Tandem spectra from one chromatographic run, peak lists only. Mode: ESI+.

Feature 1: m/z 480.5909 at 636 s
mass=187.0554, height=280
mass=203.1900, height=343
mass=226.9579, height=350
mass=229.2797, height=490
mass=242.2853, height=516
mass=256.2983, height=325
mass=291.2303, height=286
mass=315.0973, height=274
mass=331.1697, height=274
mass=411.7940, height=337
mass=412.7436, height=305
mass=441.2969, height=999
mass=442.3008, height=579
mass=471.3802, height=350

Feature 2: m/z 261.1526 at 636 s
mass=147.0810, height=745
mass=161.9773, height=800
mass=178.9818, height=800
mass=190.9050, height=800
mass=242.1606, height=999
mass=259.1629, height=527

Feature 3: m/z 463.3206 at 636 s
mass=165.0898, height=696
mass=217.0996, height=636
mass=226.9442, height=999
mass=231.0248, height=742
mass=293.2375, height=772
mass=357.1722, height=787
mass=371.2242, height=606
mass=373.8478, height=696
mass=393.2130, height=590
mass=416.7764, height=636
mass=419.3155, height=651
mass=422.8931, height=651
mass=461.1536, height=651
mass=461.2765, height=590

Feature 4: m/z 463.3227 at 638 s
mass=122.0964, height=553
mass=149.0181, height=580
mass=158.9594, height=513
mass=175.1468, height=553
mass=226.9481, height=999
mass=249.1064, height=540
mass=249.9615, height=621
mass=297.0803, height=621
mass=341.1672, height=607
mass=362.3558, height=594
mass=397.7998, height=607
mass=419.3437, height=837
mass=422.2259, height=689
mass=447.3670, height=567

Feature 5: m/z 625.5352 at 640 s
mass=50.9709, height=441
mass=123.1144, height=421
mass=226.9538, height=999
mass=256.1442, height=558
mass=261.1114, height=441
mass=311.2938, height=431
mass=315.2275, height=421
mass=358.3612, height=441
mass=390.1795, height=519
mass=483.2537, height=441
mass=524.5921, height=421
mass=587.3830, height=451
mass=622.5300, height=617
mass=623.3796, height=666

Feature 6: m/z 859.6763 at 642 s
mass=226.9481, height=474
mass=313.2132, height=98
mass=320.2900, height=108
mass=332.2349, height=112
mass=438.5057, height=159
mass=441.2960, height=999
mass=442.2998, height=161
mass=443.3024, height=221
mass=507.6021, height=98
mass=535.3541, height=98
mass=723.5888, height=182
mass=724.5726, height=106
mass=764.7480, height=114
mass=856.5948, height=157

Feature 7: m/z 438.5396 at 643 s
mass=149.0183, height=419
mass=158.9695, height=590
mass=197.1031, height=447
mass=315.1585, height=409
mass=326.8956, height=419
mass=333.8662, height=438
mass=342.8459, height=409
mass=355.9848, height=485
mass=361.1363, height=400
mass=371.1681, height=590
mass=397.2328, height=466
mass=420.0291, height=428
mass=435.3059, height=457
mass=436.4632, height=999

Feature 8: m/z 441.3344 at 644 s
mass=107.0856, height=82
mass=158.9664, height=112
mass=238.9141, height=80
mass=243.2901, height=84
mass=249.1826, height=84
mass=315.1614, height=148
mass=339.1348, height=95
mass=399.2486, height=93
mass=403.8134, height=78
mass=420.2462, height=86
mass=438.2520, height=125
mass=438.5034, height=999
mass=439.2405, height=164
mass=439.5063, height=683

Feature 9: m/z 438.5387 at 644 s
mass=184.8904, height=948
mass=200.9951, height=741
mass=301.1013, height=758
mass=304.9677, height=689
mass=306.8947, height=999
mass=307.1297, height=861
mass=315.1592, height=793
mass=318.2251, height=930
mass=326.2704, height=741
mass=367.2327, height=706
mass=415.2309, height=706
mass=427.1735, height=741
mass=428.7833, height=775
mass=436.1875, height=964

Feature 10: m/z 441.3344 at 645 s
mass=158.9670, height=142
mass=226.9515, height=118
mass=260.9005, height=89
mass=294.9484, height=73
mass=319.1349, height=73
mass=354.1259, height=63
mass=354.1708, height=76
mass=357.3728, height=66
mass=366.9356, height=86
mass=438.3311, height=67
mass=438.5021, height=999
mass=438.7938, height=89
mass=439.2492, height=77
mass=439.5058, height=585

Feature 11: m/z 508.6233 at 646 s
mass=195.0693, height=475
mass=246.8573, height=455
mass=256.2646, height=860
mass=256.3038, height=702
mass=262.2942, height=534
mass=307.9048, height=495
mass=308.8974, height=544
mass=377.2004, height=445
mass=426.1379, height=465
mass=439.1747, height=495
mass=441.2961, height=979
mass=442.3036, height=603
mass=497.0999, height=524
mass=505.3464, height=999

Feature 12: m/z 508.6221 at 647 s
mass=188.1029, height=435
mass=200.1017, height=381
mass=226.9483, height=503
mass=299.2361, height=480
mass=306.8890, height=587
mass=332.8133, height=412
mass=437.2345, height=396
mass=439.2439, height=381
mass=441.2931, height=999
mass=442.2957, height=503
mass=452.3707, height=366
mass=469.2192, height=358
mass=506.3987, height=358
mass=506.5625, height=419

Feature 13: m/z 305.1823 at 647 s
mass=97.9496, height=488
mass=145.8603, height=454
mass=151.1985, height=431
mass=155.1046, height=465
mass=238.9049, height=431
mass=277.0849, height=488
mass=290.8712, height=511
mass=303.1043, height=545
mass=303.1400, height=999
mass=303.1909, height=340

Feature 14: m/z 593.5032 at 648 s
mass=184.9237, height=555
mass=252.9216, height=792
mass=263.2828, height=474
mass=321.3361, height=562
mass=388.9256, height=466
mass=406.2858, height=400
mass=433.4249, height=422
mass=519.5341, height=999
mass=520.5482, height=629
mass=524.9265, height=725
mass=549.4700, height=570
mass=590.5146, height=518
mass=591.5302, height=570
mass=591.6406, height=518

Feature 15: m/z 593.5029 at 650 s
mass=201.0790, height=286
mass=250.2514, height=344
mass=252.9661, height=388
mass=279.3272, height=312
mass=293.2823, height=331
mass=320.9866, height=286
mass=339.3502, height=299
mass=388.9938, height=388
mass=457.0060, height=363
mass=519.6303, height=999
mass=526.4841, height=350
mass=589.7308, height=318
mass=591.5740, height=331
mass=591.6577, height=522

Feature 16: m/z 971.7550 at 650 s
mass=159.0232, height=189
mass=227.0354, height=999
mass=228.0412, height=185
mass=263.2282, height=108
mass=295.0508, height=114
mass=363.0599, height=287
mass=495.3039, height=102
mass=505.5275, height=98
mass=529.4751, height=96
mass=703.1344, height=114
mass=705.1561, height=98
mass=873.1570, height=98
mass=969.8026, height=110
mass=970.0233, height=191

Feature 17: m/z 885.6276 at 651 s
mass=158.9909, height=687
mass=226.9909, height=361
mass=364.0041, height=199
mass=531.3382, height=387
mass=548.3552, height=210
mass=549.3482, height=207
mass=550.3545, height=579
mass=591.3640, height=458
mass=608.3765, height=425
mass=609.3812, height=999
mass=610.3825, height=458
mass=826.6646, height=274
mass=881.8267, height=286
mass=883.7782, height=229

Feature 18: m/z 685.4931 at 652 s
mass=169.1551, height=94
mass=243.7226, height=90
mass=270.3226, height=104
mass=271.2003, height=92
mass=297.2936, height=112
mass=430.9955, height=94
mass=537.4688, height=100
mass=552.9489, height=100
mass=557.5168, height=120
mass=566.9935, height=110
mass=613.4675, height=98
mass=641.0673, height=106
mass=683.5613, height=999
mass=683.6556, height=290

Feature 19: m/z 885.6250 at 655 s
mass=158.9632, height=414
mass=226.9504, height=782
mass=362.9303, height=347
mass=405.0747, height=200
mass=478.2467, height=214
mass=549.2518, height=470
mass=591.2560, height=424
mass=608.2682, height=624
mass=609.2720, height=999
mass=610.2714, height=779
mass=825.5475, height=217
mass=826.5426, height=200
mass=881.6033, height=207
mass=883.6230, height=284

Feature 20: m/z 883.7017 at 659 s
mass=222.1259, height=188
mass=226.9963, height=359
mass=343.2097, height=191
mass=362.9919, height=255
mass=549.3431, height=210
mass=559.3334, height=194
mass=591.3684, height=430
mass=608.3777, height=307
mass=609.3866, height=999
mass=610.3852, height=259
mass=744.9891, height=197
mass=816.6658, height=242
mass=825.6689, height=213
mass=881.7568, height=188

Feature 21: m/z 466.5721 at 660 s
mass=95.0060, height=448
mass=127.1702, height=459
mass=176.1749, height=482
mass=216.9617, height=620
mass=226.9987, height=689
mass=259.9403, height=574
mass=269.3067, height=597
mass=352.8630, height=448
mass=354.8586, height=505
mass=422.4205, height=505
mass=463.3585, height=884
mass=463.4479, height=999
mass=463.8551, height=448
mass=464.3865, height=746

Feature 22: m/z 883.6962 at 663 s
mass=122.1201, height=141
mass=158.9932, height=219
mass=226.9942, height=303
mass=362.9859, height=177
mass=455.3864, height=237
mass=515.3281, height=156
mass=549.3475, height=175
mass=550.3576, height=227
mass=559.3298, height=175
mass=591.3774, height=250
mass=592.3627, height=175
mass=608.3764, height=206
mass=609.3859, height=999
mass=720.0023, height=190

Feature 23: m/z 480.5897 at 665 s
mass=106.9911, height=436
mass=179.2079, height=291
mass=218.0756, height=278
mass=227.0312, height=531
mass=263.2391, height=265
mass=413.4587, height=285
mass=419.3851, height=285
mass=441.4681, height=999
mass=442.4676, height=278
mass=463.5662, height=285
mass=469.6762, height=285
mass=477.4981, height=329
mass=478.4945, height=329
mass=478.9620, height=278

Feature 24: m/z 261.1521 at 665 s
mass=116.8674, height=890
mass=155.0302, height=698
mass=174.1834, height=794
mass=210.9651, height=999
mass=246.1852, height=506
mass=258.3083, height=534
mass=259.2140, height=369

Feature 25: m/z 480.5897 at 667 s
mass=141.1845, height=346
mass=149.0779, height=392
mass=159.0382, height=315
mass=217.0049, height=376
mass=227.0217, height=307
mass=308.3071, height=307
mass=315.2662, height=315
mass=339.3872, height=307
mass=396.2805, height=353
mass=433.4951, height=300
mass=441.4558, height=999
mass=442.4514, height=323
mass=477.3510, height=353
mass=478.6648, height=300

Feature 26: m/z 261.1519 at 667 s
mass=160.1522, height=493
mass=182.0513, height=468
mass=189.0546, height=582
mass=199.0668, height=481
mass=243.1179, height=544
mass=259.2171, height=999
mass=259.2610, height=594
mass=259.3069, height=455

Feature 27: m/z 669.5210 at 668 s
mass=159.0178, height=322
mass=227.0327, height=999
mass=233.1998, height=200
mass=234.2005, height=249
mass=295.3295, height=200
mass=316.3061, height=347
mass=363.0548, height=289
mass=402.0788, height=200
mass=431.0672, height=289
mass=461.4120, height=216
mass=494.7365, height=241
mass=588.6716, height=200
mass=631.5531, height=200
mass=667.6450, height=510

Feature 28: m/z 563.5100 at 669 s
mass=159.0191, height=285
mass=184.1408, height=210
mass=227.0344, height=999
mass=291.3324, height=214
mass=295.0459, height=234
mass=298.2537, height=218
mass=363.0563, height=995
mass=387.8802, height=242
mass=431.0688, height=999
mass=554.5328, height=206
mass=561.4503, height=274
mass=561.5275, height=266
mass=561.6048, height=452
mass=561.6675, height=305

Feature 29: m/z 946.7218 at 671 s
mass=146.1655, height=152
mass=151.1355, height=126
mass=162.1579, height=137
mass=227.0334, height=213
mass=341.3283, height=160
mass=422.4124, height=117
mass=503.4263, height=999
mass=504.4315, height=164
mass=593.4973, height=250
mass=647.5240, height=224
mass=648.5245, height=132
mass=707.5627, height=536
mass=708.5602, height=171
mass=943.0649, height=149

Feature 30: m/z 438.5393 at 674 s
mass=125.1375, height=733
mass=184.9568, height=683
mass=196.1917, height=899
mass=229.2541, height=916
mass=274.8529, height=733
mass=314.1166, height=716
mass=328.3252, height=965
mass=367.6775, height=716
mass=371.3038, height=999
mass=376.3425, height=783
mass=386.0856, height=783
mass=412.8969, height=716
mass=436.0657, height=733
mass=436.4884, height=749

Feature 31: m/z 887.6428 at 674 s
mass=519.4202, height=109
mass=548.4352, height=155
mass=549.4509, height=126
mass=550.4584, height=153
mass=577.4460, height=113
mass=591.4711, height=210
mass=592.4742, height=165
mass=608.4807, height=234
mass=609.4866, height=999
mass=610.4948, height=262
mass=825.8288, height=146
mass=883.9298, height=88
mass=885.8708, height=337
mass=885.9552, height=118

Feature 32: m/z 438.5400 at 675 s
mass=188.2168, height=746
mass=214.8260, height=494
mass=274.7440, height=597
mass=313.3726, height=608
mass=315.2818, height=563
mass=321.9686, height=517
mass=346.1768, height=494
mass=357.2694, height=540
mass=370.1204, height=643
mass=371.2920, height=999
mass=406.8761, height=631
mass=419.3814, height=620
mass=422.3338, height=505
mass=435.4381, height=528

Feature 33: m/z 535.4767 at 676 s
mass=172.1780, height=638
mass=207.9069, height=569
mass=222.0897, height=583
mass=266.0538, height=763
mass=274.8793, height=583
mass=447.5417, height=652
mass=467.3972, height=763
mass=468.9649, height=652
mass=470.5180, height=638
mass=498.5038, height=999
mass=532.6345, height=888
mass=533.0453, height=680
mass=533.5483, height=625
mass=533.7303, height=611

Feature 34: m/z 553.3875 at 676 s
mass=441.3720, height=91
mass=496.7635, height=42
mass=497.4585, height=999
mass=498.4618, height=337
mass=499.4645, height=51
mass=550.8301, height=150
mass=551.5521, height=123

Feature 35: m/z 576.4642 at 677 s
mass=227.0285, height=126
mass=251.1348, height=374
mass=252.9723, height=103
mass=307.2183, height=667
mass=347.3868, height=151
mass=363.3032, height=928
mass=364.3106, height=219
mass=419.3869, height=158
mass=420.3933, height=107
mass=475.4660, height=999
mass=476.4719, height=109
mass=520.5435, height=843
mass=521.5508, height=196
mass=573.5565, height=139

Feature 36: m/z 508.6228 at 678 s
mass=175.0789, height=442
mass=266.0735, height=557
mass=297.2910, height=433
mass=371.2964, height=884
mass=372.2373, height=469
mass=438.7758, height=433
mass=439.3291, height=522
mass=441.4520, height=769
mass=442.4359, height=486
mass=467.4403, height=460
mass=469.4897, height=592
mass=505.5064, height=999
mass=506.8851, height=460
mass=506.9585, height=548

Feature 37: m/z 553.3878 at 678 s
mass=129.1165, height=66
mass=155.1181, height=76
mass=227.0313, height=67
mass=441.3103, height=76
mass=441.3815, height=157
mass=474.1533, height=80
mass=492.7298, height=98
mass=497.4585, height=999
mass=498.4613, height=290
mass=499.4690, height=126
mass=539.4987, height=83
mass=550.8318, height=206
mass=551.5538, height=222
mass=551.8271, height=204

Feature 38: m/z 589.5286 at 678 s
mass=163.1679, height=242
mass=184.9552, height=270
mass=199.0318, height=237
mass=252.9673, height=341
mass=259.3019, height=275
mass=313.3251, height=668
mass=333.3577, height=298
mass=457.0027, height=279
mass=525.4738, height=251
mass=549.5726, height=999
mass=550.5760, height=583
mass=551.5623, height=327
mass=551.6039, height=289
mass=587.6786, height=545

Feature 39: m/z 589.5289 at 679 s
mass=261.2417, height=191
mass=303.3379, height=242
mass=313.3287, height=194
mass=333.3631, height=999
mass=497.4574, height=191
mass=521.4478, height=175
mass=525.4792, height=317
mass=549.5710, height=992
mass=550.5724, height=304
mass=555.0422, height=175
mass=587.5723, height=191
mass=587.6378, height=268
mass=587.6795, height=656
mass=587.7548, height=194

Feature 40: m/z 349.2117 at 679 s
mass=130.0319, height=455
mass=160.1915, height=357
mass=216.9964, height=366
mass=252.1940, height=375
mass=275.2095, height=473
mass=311.2692, height=348
mass=318.2863, height=312
mass=347.2610, height=339
mass=347.3033, height=241
mass=347.3412, height=276
mass=347.3801, height=999

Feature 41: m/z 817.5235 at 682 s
mass=227.0326, height=84
mass=255.2669, height=85
mass=296.2732, height=93
mass=325.1812, height=90
mass=431.0640, height=112
mass=523.8099, height=92
mass=549.6913, height=93
mass=563.4642, height=104
mass=623.5149, height=999
mass=624.5148, height=214
mass=624.7061, height=84
mass=729.8421, height=116
mass=815.3642, height=133
mass=815.8107, height=289

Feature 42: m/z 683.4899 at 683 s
mass=106.1089, height=640
mass=115.1516, height=666
mass=159.0350, height=773
mass=227.0318, height=746
mass=244.2231, height=999
mass=308.2674, height=680
mass=311.3400, height=586
mass=389.0057, height=573
mass=424.1038, height=853
mass=510.9546, height=680
mass=613.5494, height=826
mass=637.7556, height=706
mass=680.6431, height=839
mass=681.7494, height=773

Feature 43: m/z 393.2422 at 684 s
mass=134.1430, height=746
mass=159.0208, height=999
mass=173.1330, height=620
mass=195.2434, height=835
mass=213.2606, height=557
mass=227.0297, height=733
mass=251.1398, height=455
mass=263.2180, height=481
mass=328.9213, height=443
mass=391.3357, height=683
mass=391.3839, height=392
mass=391.4160, height=468

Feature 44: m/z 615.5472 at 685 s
mass=165.1905, height=214
mass=227.0335, height=218
mass=293.3538, height=205
mass=321.3499, height=320
mass=333.3595, height=999
mass=334.3615, height=231
mass=359.2493, height=192
mass=549.5687, height=278
mass=557.6337, height=205
mass=583.1415, height=218
mass=612.6436, height=453
mass=613.1388, height=205
mass=613.5664, height=854
mass=613.6998, height=235

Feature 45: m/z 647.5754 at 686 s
mass=110.0721, height=48
mass=149.1466, height=77
mass=194.1956, height=113
mass=235.2148, height=999
mass=236.2193, height=136
mass=319.3376, height=144
mass=320.3394, height=73
mass=321.3551, height=173
mass=601.7320, height=57
mass=602.7441, height=43
mass=645.6779, height=47
mass=645.7292, height=48

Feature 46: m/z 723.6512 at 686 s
mass=159.0183, height=176
mass=163.1145, height=118
mass=287.0839, height=108
mass=311.3076, height=187
mass=312.3058, height=118
mass=313.3266, height=211
mass=358.3651, height=104
mass=587.6776, height=133
mass=588.6855, height=299
mass=685.6810, height=999
mass=686.6845, height=220
mass=711.1883, height=106
mass=719.8164, height=143
mass=720.7592, height=112

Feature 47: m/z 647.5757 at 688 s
mass=193.1942, height=68
mass=194.1974, height=140
mass=195.2001, height=100
mass=209.1883, height=101
mass=235.2152, height=999
mass=236.2179, height=228
mass=304.3773, height=80
mass=319.3390, height=155
mass=320.3460, height=73
mass=321.3551, height=300
mass=322.3578, height=142
mass=601.7354, height=128
mass=602.7416, height=73
mass=645.7592, height=93

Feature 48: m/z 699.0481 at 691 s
mass=144.1268, height=204
mass=147.1607, height=182
mass=159.0179, height=439
mass=177.2266, height=182
mass=227.0317, height=999
mass=274.1932, height=235
mass=304.3683, height=197
mass=305.3309, height=193
mass=363.0545, height=235
mass=431.0700, height=685
mass=499.0835, height=359
mass=539.6526, height=235
mass=567.0898, height=242
mass=697.1759, height=212

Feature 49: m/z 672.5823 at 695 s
mass=233.2486, height=127
mass=235.2129, height=999
mass=236.2175, height=207
mass=274.2900, height=326
mass=275.2625, height=248
mass=275.2883, height=309
mass=459.5500, height=147
mass=555.6657, height=410
mass=625.7287, height=125
mass=627.7516, height=129
mass=629.7583, height=127
mass=669.7131, height=366
mass=670.7131, height=184
mass=670.8329, height=225

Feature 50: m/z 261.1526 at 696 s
mass=152.9243, height=443
mass=244.1384, height=481
mass=251.2779, height=506
mass=259.1708, height=569
mass=259.2094, height=999
mass=259.3082, height=468

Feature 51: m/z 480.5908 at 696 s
mass=108.0055, height=999
mass=145.1201, height=758
mass=203.1783, height=666
mass=214.1846, height=795
mass=271.0709, height=703
mass=321.2474, height=943
mass=343.2719, height=851
mass=367.1508, height=758
mass=441.4630, height=814
mass=442.2347, height=851
mass=442.4589, height=666
mass=461.3318, height=666
mass=477.5488, height=629
mass=478.9402, height=814

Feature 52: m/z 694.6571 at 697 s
mass=179.1292, height=459
mass=227.0287, height=535
mass=229.2027, height=275
mass=258.2535, height=999
mass=277.2372, height=373
mass=369.3793, height=394
mass=415.3473, height=281
mass=418.0657, height=286
mass=522.7459, height=335
mass=539.6367, height=556
mass=660.6600, height=292
mass=690.9030, height=275
mass=692.7134, height=319
mass=692.8552, height=292

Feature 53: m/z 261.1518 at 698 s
mass=67.9082, height=464
mass=84.9162, height=412
mass=119.1371, height=608
mass=156.1490, height=453
mass=158.9296, height=402
mass=236.0676, height=474
mass=259.2082, height=999
mass=259.3070, height=309

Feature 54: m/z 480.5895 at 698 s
mass=159.0275, height=943
mass=235.1876, height=679
mass=239.2586, height=792
mass=258.2011, height=848
mass=331.2938, height=811
mass=421.4762, height=886
mass=424.8380, height=754
mass=433.4601, height=773
mass=442.4662, height=716
mass=473.2692, height=830
mass=477.4694, height=848
mass=478.4146, height=999
mass=478.4494, height=754
mass=478.5310, height=773

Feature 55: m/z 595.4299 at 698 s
mass=159.0207, height=395
mass=227.0318, height=805
mass=295.0445, height=440
mass=308.3408, height=395
mass=363.0507, height=537
mass=371.3938, height=365
mass=457.0038, height=462
mass=465.7172, height=373
mass=494.7522, height=507
mass=517.5358, height=358
mass=526.4870, height=999
mass=550.7822, height=365
mass=564.5707, height=425
mass=593.6708, height=611

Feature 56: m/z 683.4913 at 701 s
mass=157.1423, height=726
mass=167.1299, height=590
mass=202.1918, height=624
mass=217.1660, height=602
mass=218.9973, height=670
mass=227.0326, height=556
mass=243.2105, height=568
mass=299.1191, height=624
mass=345.3731, height=613
mass=363.0616, height=999
mass=494.7369, height=874
mass=638.9630, height=590
mass=679.7612, height=568
mass=681.6730, height=874

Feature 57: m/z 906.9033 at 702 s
mass=159.0197, height=184
mass=227.0317, height=999
mass=363.0634, height=200
mass=431.0778, height=162
mass=494.7337, height=124
mass=631.4785, height=170
mass=635.1124, height=132
mass=703.1276, height=150
mass=771.1336, height=300
mass=783.8137, height=172
mass=839.1308, height=166
mass=887.8785, height=136
mass=903.8828, height=202
mass=904.8838, height=166

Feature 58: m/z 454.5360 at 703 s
mass=60.9509, height=61
mass=184.9549, height=54
mass=215.8629, height=67
mass=289.1854, height=71
mass=323.2664, height=61
mass=347.8417, height=62
mass=385.3700, height=82
mass=389.4014, height=72
mass=451.4833, height=92
mass=452.4736, height=72
mass=452.5135, height=62
mass=452.6810, height=999
mass=452.7404, height=64
mass=452.9691, height=62

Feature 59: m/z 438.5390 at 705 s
mass=112.8453, height=914
mass=159.0220, height=999
mass=192.9596, height=935
mass=202.1920, height=786
mass=227.0500, height=914
mass=227.2121, height=956
mass=252.9656, height=765
mass=253.9861, height=743
mass=310.2197, height=914
mass=321.9720, height=850
mass=372.3024, height=829
mass=373.2863, height=871
mass=399.3466, height=850

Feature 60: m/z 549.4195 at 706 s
mass=64.0348, height=586
mass=109.1485, height=459
mass=166.1950, height=505
mass=259.2413, height=482
mass=295.0509, height=471
mass=411.2567, height=597
mass=465.4010, height=517
mass=465.6908, height=471
mass=467.5182, height=597
mass=481.5101, height=540
mass=508.7382, height=493
mass=547.4062, height=459
mass=547.5195, height=482
mass=547.5551, height=999

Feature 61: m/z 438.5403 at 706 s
mass=165.1445, height=832
mass=216.9965, height=749
mass=227.0324, height=799
mass=270.7534, height=616
mass=301.2547, height=699
mass=337.2837, height=716
mass=337.3202, height=749
mass=357.2753, height=633
mass=372.2914, height=866
mass=375.8140, height=832
mass=414.9261, height=999
mass=421.3939, height=832
mass=432.2337, height=649
mass=436.4818, height=749

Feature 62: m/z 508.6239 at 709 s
mass=98.0634, height=458
mass=112.0895, height=439
mass=142.1096, height=513
mass=153.1457, height=495
mass=217.1786, height=486
mass=252.9621, height=439
mass=257.2636, height=420
mass=371.3040, height=523
mass=438.3830, height=999
mass=439.3106, height=672
mass=505.6038, height=467
mass=505.6986, height=430
mass=506.7134, height=700
mass=506.7443, height=420

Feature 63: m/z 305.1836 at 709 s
mass=184.1776, height=999
mass=211.0756, height=738
mass=234.9760, height=692
mass=235.2164, height=722
mass=236.1981, height=661
mass=260.3120, height=599
mass=279.9845, height=799
mass=284.1197, height=569
mass=301.1950, height=553
mass=303.2604, height=861
mass=303.3009, height=400
mass=303.3432, height=584

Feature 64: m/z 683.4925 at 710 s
mass=146.1673, height=599
mass=176.2128, height=555
mass=195.2138, height=577
mass=207.1753, height=477
mass=227.0345, height=999
mass=273.3259, height=488
mass=328.2019, height=477
mass=361.3578, height=577
mass=467.1338, height=511
mass=510.4890, height=643
mass=515.5856, height=632
mass=521.7852, height=544
mass=573.6522, height=532
mass=681.6611, height=632

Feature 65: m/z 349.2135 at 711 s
mass=156.1429, height=311
mass=191.1355, height=385
mass=305.2322, height=303
mass=347.2874, height=262
mass=347.3759, height=999

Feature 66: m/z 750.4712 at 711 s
mass=198.0436, height=82
mass=449.2974, height=76
mass=494.7355, height=159
mass=500.0894, height=86
mass=683.6736, height=99
mass=693.6006, height=79
mass=694.5942, height=80
mass=695.5956, height=91
mass=709.6338, height=999
mass=710.6363, height=418
mass=711.0865, height=76
mass=711.6348, height=684
mass=712.6372, height=387
mass=748.8176, height=92

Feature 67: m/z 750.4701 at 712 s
mass=159.0203, height=70
mass=227.0303, height=107
mass=389.3613, height=62
mass=684.6793, height=65
mass=693.6085, height=83
mass=694.6022, height=70
mass=695.6008, height=65
mass=709.6355, height=999
mass=710.6383, height=436
mass=711.6358, height=604
mass=712.6424, height=183
mass=713.6527, height=73
mass=747.1105, height=64
mass=748.1262, height=85

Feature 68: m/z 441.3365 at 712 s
mass=133.1277, height=82
mass=227.0256, height=49
mass=330.2424, height=73
mass=335.2792, height=60
mass=373.2972, height=78
mass=437.2459, height=65
mass=438.3997, height=76
mass=438.6610, height=999
mass=438.8582, height=71
mass=439.3175, height=55
mass=439.4065, height=106
mass=439.4651, height=78
mass=439.4964, height=169
mass=439.6635, height=331

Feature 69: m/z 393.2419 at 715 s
mass=149.0764, height=324
mass=159.0190, height=999
mass=172.1825, height=315
mass=189.1566, height=378
mass=196.2522, height=459
mass=202.0782, height=351
mass=227.0304, height=369
mass=266.0627, height=333
mass=281.0675, height=351
mass=339.8568, height=333
mass=351.7680, height=360
mass=368.9481, height=369
mass=375.3569, height=333
mass=391.4578, height=315

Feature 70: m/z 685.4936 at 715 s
mass=122.1358, height=124
mass=223.2056, height=122
mass=253.2593, height=117
mass=311.2362, height=104
mass=323.2437, height=109
mass=327.2571, height=128
mass=349.4013, height=122
mass=413.4940, height=109
mass=550.1780, height=124
mass=598.6221, height=128
mass=614.6800, height=115
mass=681.6657, height=115
mass=682.7107, height=111
mass=683.6764, height=999

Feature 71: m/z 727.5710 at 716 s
mass=227.0315, height=266
mass=265.2346, height=225
mass=269.2963, height=162
mass=348.3465, height=186
mass=391.3439, height=166
mass=516.5218, height=216
mass=685.6819, height=875
mass=686.6880, height=999
mass=687.6972, height=236
mass=724.8718, height=269
mass=725.2945, height=157
mass=725.6888, height=166
mass=725.7826, height=162
mass=725.8888, height=192

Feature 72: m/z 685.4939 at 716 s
mass=95.1194, height=126
mass=146.1722, height=117
mass=227.0355, height=121
mass=247.2208, height=105
mass=305.3272, height=115
mass=321.9719, height=112
mass=344.0618, height=105
mass=480.0558, height=108
mass=494.7435, height=158
mass=499.9977, height=115
mass=557.6142, height=115
mass=594.5642, height=119
mass=667.7725, height=133
mass=683.6823, height=999

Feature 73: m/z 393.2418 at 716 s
mass=159.0179, height=424
mass=227.0314, height=999
mass=255.0657, height=434
mass=267.9304, height=434
mass=309.9146, height=444
mass=323.2232, height=474
mass=391.3412, height=363
mass=391.4266, height=353

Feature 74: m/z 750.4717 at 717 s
mass=693.5942, height=45
mass=709.6363, height=999
mass=710.6396, height=551
mass=711.6390, height=508
mass=712.6374, height=199
mass=713.6406, height=41

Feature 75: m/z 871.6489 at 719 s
mass=227.0309, height=95
mass=533.4466, height=368
mass=534.4484, height=144
mass=535.4519, height=74
mass=592.4804, height=458
mass=593.4878, height=999
mass=594.4932, height=396
mass=595.4924, height=150
mass=868.9232, height=45

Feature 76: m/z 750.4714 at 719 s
mass=693.5985, height=49
mass=694.6030, height=58
mass=709.6362, height=999
mass=710.6394, height=525
mass=711.6370, height=511
mass=712.6408, height=225

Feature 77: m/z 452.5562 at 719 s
mass=116.8748, height=765
mass=230.2613, height=787
mass=320.3484, height=850
mass=373.1088, height=829
mass=387.2746, height=935
mass=395.3385, height=765
mass=401.8000, height=829
mass=409.3765, height=829
mass=413.4095, height=680
mass=422.3820, height=999

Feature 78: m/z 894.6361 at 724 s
mass=200.9855, height=151
mass=207.1410, height=128
mass=226.9937, height=167
mass=339.2644, height=97
mass=444.3543, height=105
mass=520.3147, height=108
mass=538.3315, height=102
mass=539.3400, height=999
mass=540.3422, height=366
mass=541.3430, height=103
mass=613.5931, height=98
mass=891.7961, height=130
mass=892.8342, height=184
mass=892.8831, height=108

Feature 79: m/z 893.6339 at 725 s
mass=216.9989, height=115
mass=227.0353, height=94
mass=291.3045, height=80
mass=293.3601, height=72
mass=431.0623, height=94
mass=494.7417, height=79
mass=539.4350, height=999
mass=540.4391, height=393
mass=555.4304, height=76
mass=570.4700, height=110
mass=584.4461, height=118
mass=713.8493, height=76
mass=890.9869, height=127
mass=891.9745, height=85

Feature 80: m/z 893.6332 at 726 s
mass=245.2084, height=69
mass=333.3161, height=58
mass=363.3906, height=65
mass=494.7361, height=58
mass=539.4362, height=999
mass=540.4409, height=373
mass=541.4341, height=85
mass=562.5962, height=62
mass=615.4740, height=84
mass=695.7639, height=63
mass=889.9729, height=138
mass=890.9721, height=108
mass=891.0292, height=95
mass=891.9880, height=73

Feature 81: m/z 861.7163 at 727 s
mass=227.0575, height=785
mass=405.4127, height=619
mass=473.5354, height=707
mass=474.5517, height=497
mass=532.5930, height=410
mass=545.6010, height=999
mass=633.7320, height=907
mass=634.7293, height=745
mass=686.8226, height=419
mass=759.8999, height=424
mass=857.9971, height=410
mass=858.9968, height=590
mass=859.9421, height=629
mass=860.0220, height=551

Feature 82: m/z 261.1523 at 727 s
mass=160.1580, height=595
mass=179.0707, height=632
mass=189.0706, height=519
mass=206.2245, height=658
mass=219.1976, height=468
mass=234.1812, height=519
mass=248.2184, height=746
mass=248.2498, height=468
mass=259.1951, height=569
mass=259.2393, height=999
mass=259.2792, height=658

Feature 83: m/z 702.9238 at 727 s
mass=159.0379, height=315
mass=227.0567, height=649
mass=246.2309, height=100
mass=323.7589, height=98
mass=345.3214, height=96
mass=363.0920, height=363
mass=377.4643, height=96
mass=381.9678, height=125
mass=401.4085, height=101
mass=431.1174, height=999
mass=494.8033, height=138
mass=499.1369, height=212
mass=567.1602, height=140
mass=699.8185, height=149

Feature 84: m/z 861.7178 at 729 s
mass=227.0852, height=381
mass=291.3609, height=493
mass=393.4579, height=363
mass=545.6589, height=394
mass=615.7761, height=372
mass=617.7792, height=399
mass=633.8035, height=999
mass=634.8078, height=488
mass=645.8175, height=417
mass=689.9044, height=394
mass=741.9612, height=399
mass=759.9857, height=524
mass=761.9997, height=390
mass=860.0392, height=493

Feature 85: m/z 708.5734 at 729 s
mass=383.3616, height=112
mass=439.4567, height=514
mass=440.4638, height=102
mass=495.5550, height=807
mass=496.5595, height=526
mass=551.6508, height=599
mass=552.6467, height=254
mass=607.7460, height=241
mass=608.7491, height=138
mass=663.8398, height=999
mass=663.9218, height=114
mass=664.8448, height=648
mass=665.8472, height=150
mass=706.9444, height=103

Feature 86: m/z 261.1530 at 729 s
mass=171.1571, height=514
mass=189.0948, height=529
mass=227.9533, height=999
mass=259.1734, height=735
mass=259.2681, height=646

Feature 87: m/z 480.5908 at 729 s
mass=91.0267, height=823
mass=163.1989, height=979
mass=245.0893, height=842
mass=343.3333, height=783
mass=348.3794, height=685
mass=410.3789, height=685
mass=450.7546, height=705
mass=469.3491, height=881
mass=478.4802, height=999
mass=478.5193, height=823
mass=478.7596, height=587
mass=478.8128, height=842
mass=479.0508, height=901

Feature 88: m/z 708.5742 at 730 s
mass=383.3586, height=55
mass=439.4602, height=286
mass=440.4604, height=57
mass=495.5558, height=999
mass=496.5601, height=293
mass=497.5639, height=75
mass=551.6515, height=480
mass=552.6566, height=208
mass=607.7443, height=169
mass=608.7500, height=105
mass=663.8439, height=631
mass=664.8462, height=284
mass=665.8507, height=105

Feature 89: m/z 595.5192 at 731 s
mass=143.1781, height=384
mass=159.0543, height=514
mass=189.1939, height=355
mass=227.0832, height=724
mass=243.2542, height=355
mass=243.2759, height=340
mass=295.1093, height=999
mass=363.1414, height=724
mass=413.4904, height=347
mass=431.1576, height=333
mass=525.1500, height=333
mass=525.5916, height=565
mass=567.2144, height=376
mass=593.8665, height=347

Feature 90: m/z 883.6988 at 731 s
mass=159.0575, height=191
mass=217.2301, height=999
mass=218.2341, height=264
mass=227.0815, height=200
mass=387.4398, height=175
mass=403.4422, height=152
mass=659.8370, height=597
mass=660.8441, height=142
mass=671.8396, height=140
mass=685.8492, height=149
mass=697.8951, height=248
mass=727.9870, height=168
mass=784.4567, height=135
mass=816.0007, height=152

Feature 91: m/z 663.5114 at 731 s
mass=227.0790, height=124
mass=249.2920, height=122
mass=327.2724, height=155
mass=383.3692, height=546
mass=431.1642, height=282
mass=439.4571, height=701
mass=440.4626, height=197
mass=441.4658, height=113
mass=495.5543, height=999
mass=496.5599, height=390
mass=551.6493, height=206
mass=607.7459, height=516
mass=608.7477, height=246
mass=661.9300, height=119

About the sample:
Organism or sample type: Cyanobacteria
Acquired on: maXis
Preparation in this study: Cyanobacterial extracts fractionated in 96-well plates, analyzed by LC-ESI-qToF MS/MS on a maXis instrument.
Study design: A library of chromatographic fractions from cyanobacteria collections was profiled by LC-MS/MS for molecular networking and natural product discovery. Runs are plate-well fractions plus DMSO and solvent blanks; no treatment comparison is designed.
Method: LC-ESI-qToF MS/MS, maXis
Project: Cyanobacteria
